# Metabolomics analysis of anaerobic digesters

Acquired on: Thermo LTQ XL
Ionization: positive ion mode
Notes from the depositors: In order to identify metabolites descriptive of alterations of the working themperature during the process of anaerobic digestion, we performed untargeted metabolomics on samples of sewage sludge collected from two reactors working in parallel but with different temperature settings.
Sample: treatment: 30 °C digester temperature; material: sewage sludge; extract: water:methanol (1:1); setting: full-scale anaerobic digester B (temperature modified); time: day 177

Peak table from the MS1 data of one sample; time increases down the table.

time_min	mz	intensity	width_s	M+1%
20.13	286.121	1.5e4	23	-
20.13	155.154	9.2e3	14	-
20.15	204.141	1.6e4	42	-
20.15	87.091	1.0e4	12	-
20.18	56.049	8.2e3	14	-
20.19	164.140	1.6e4	31	-
20.19	306.263	1.1e4	14	-
20.19	222.005	1.1e4	22	-
20.19	242.087	1.1e4	7	-
20.21	286.106	1.5e4	22	-
20.21	124.095	1.5e4	11	-
20.21	164.121	1.2e4	14	-
20.21	83.060	9.0e3	23	-
20.24	165.109	3.1e5	14	-
20.24	181.028	2.5e5	20	-
20.24	178.125	2.5e4	31	-
20.24	325.069	1.2e4	10	-
20.24	212.086	8.9e3	39	-
20.25	64.015	3.3e5	12	1
20.25	74.096	1.3e5	94	-
20.25	112.895	2.5e4	21	-
20.25	325.072	2.4e4	11	-
20.25	546.398	7.8e3	11	-
20.28	289.113	7.6e3	25	-
20.30	164.079	1.6e4	24	-
20.31	81.044	7.7e3	30	-
20.32	288.119	1.1e4	9	-
20.32	278.955	8.3e3	13	-
20.34	240.999	8.9e3	38	-
20.34	59.064	7.7e3	19	-
20.36	114.091	1.7e4	34	-
20.36	114.892	1.2e4	32	-
20.37	120.966	2.2e4	4	-
20.37	114.091	1.6e4	26	-
20.37	104.992	8.0e3	7	-
20.38	144.981	3.6e4	49	-
20.38	194.117	9.0e3	10	-
20.40	286.119	3.4e4	4	-
20.40	207.159	9.4e3	41	-
20.40	267.171	8.3e3	35	-
20.41	98.975	7.7e3	10	-
20.43	146.094	1.9e4	9	-
20.43	141.005	8.5e3	11	-
20.44	105.042	1.1e4	23	-
20.47	140.001	1.6e5	10	-
20.49	222.005	8.7e3	15	-
20.49	213.934	7.6e3	19	-
20.50	199.180	1.0e4	21	-
20.50	109.076	8.0e3	37	-
20.52	289.113	8.7e3	13	-
20.52	278.955	8.2e3	8	-
20.53	140.001	1.7e5	6	-
20.53	286.106	2.2e4	49	-
20.55	64.015	2.8e5	8	-
20.58	306.263	8.7e3	12	-
20.59	435.250	1.7e4	9	-
20.59	77.071	1.2e4	27	-
20.59	288.117	1.2e4	22	-
20.61	164.121	1.4e4	4	-
20.61	546.399	1.2e4	22	-
20.62	120.966	2.5e4	77	-
20.62	268.102	1.5e4	23	-
20.62	218.996	9.2e3	15	-
20.64	372.347	1.1e4	23	-
20.65	358.367	1.1e4	28	-
20.65	415.325	1.1e4	17	-
20.67	166.114	2.4e4	18	-
20.67	325.072	1.9e4	22	-
20.67	158.985	9.6e3	33	-
20.68	411.321	9.3e3	50	-
20.70	164.094	9.6e3	9	-
20.71	80.993	9.2e3	7	-
20.73	98.975	8.3e3	20	-
20.73	139.991	7.6e3	13	-
20.74	64.015	2.9e5	20	-
20.74	170.128	2.2e4	35	-
20.74	406.202	1.3e4	20	-
20.74	96.921	1.2e4	18	-
20.74	131.162	1.0e4	62	-
20.74	267.171	8.7e3	15	-
20.76	165.109	3.4e5	20	-
20.76	287.116	1.3e5	75	11
20.76	117.113	1.3e4	29	-
20.77	146.099	1.4e4	24	-
20.77	164.093	1.2e4	22	-
20.79	207.158	8.8e3	15	-
20.80	222.005	1.1e4	16	-
20.80	104.992	1.1e4	31	-
20.80	247.209	8.2e3	11	-
20.82	140.001	1.8e5	41	-
20.82	164.106	8.4e4	4	-
20.82	325.072	1.4e4	12	-
20.82	399.999	8.1e3	6	-
20.82	81.044	8.0e3	17	-
20.83	268.103	1.4e4	28	-
20.83	167.110	1.2e4	66	-
20.83	114.091	1.0e4	5	-
20.85	164.140	9.3e3	11	-
20.86	286.097	7.8e3	6	-
20.88	164.106	8.0e4	4	-
